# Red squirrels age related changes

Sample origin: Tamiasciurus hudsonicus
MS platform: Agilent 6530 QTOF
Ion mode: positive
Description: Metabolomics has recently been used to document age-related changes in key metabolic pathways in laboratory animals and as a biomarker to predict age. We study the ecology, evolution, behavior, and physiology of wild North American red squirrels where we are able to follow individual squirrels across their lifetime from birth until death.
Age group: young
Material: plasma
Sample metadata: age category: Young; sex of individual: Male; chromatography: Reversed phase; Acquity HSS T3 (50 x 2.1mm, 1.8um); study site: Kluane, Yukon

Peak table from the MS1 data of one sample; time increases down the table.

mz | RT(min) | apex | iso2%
347.215 | 18.35 | 3.3e3 | -
277.179 | 18.36 | 8.9e3 | -
369.206 | 18.36 | 3.9e3 | -
385.202 | 18.36 | 3.2e3 | -
497.348 | 18.37 | 3.8e3 | -
349.221 | 18.37 | 3.2e3 | -
371.220 | 18.38 | 8.4e3 | -
519.328 | 18.38 | 4.0e3 | -
207.136 | 18.38 | 3.3e3 | -
373.248 | 18.39 | 3.9e3 | -
395.241 | 18.40 | 7.0e3 | -
223.169 | 18.40 | 5.4e3 | -
382.294 | 18.40 | 8.5e3 | -
695.289 | 18.40 | 5.7e3 | -
674.136 | 18.40 | 3.3e3 | 33
815.335 | 18.41 | 1.0e4 | -
314.216 | 18.42 | 1.4e4 | 8
315.215 | 18.42 | 4.4e3 | -
273.148 | 18.43 | 3.7e3 | -
349.207 | 18.44 | 3.3e3 | -
251.197 | 18.45 | 9.4e3 | -
287.222 | 18.45 | 8.2e3 | -
337.202 | 18.45 | 9.0e3 | -
269.211 | 18.45 | 7.5e3 | -
283.202 | 18.45 | 3.4e3 | -
263.163 | 18.49 | 1.0e4 | -
291.160 | 18.49 | 4.3e3 | -
241.180 | 18.50 | 5.3e3 | -
333.206 | 18.50 | 3.6e3 | -
461.253 | 18.50 | 1.3e4 | -
633.259 | 18.50 | 3.4e3 | -
501.255 | 18.51 | 8.6e3 | 10
463.271 | 18.51 | 6.7e3 | -
285.221 | 18.51 | 6.2e3 | -
909.978 | 18.51 | 4.8e3 | -
311.218 | 18.51 | 3.3e3 | -
560.264 | 18.52 | 9.6e3 | -
351.216 | 18.52 | 7.4e3 | -
533.325 | 18.53 | 1.2e4 | -
570.218 | 18.53 | 9.6e3 | -
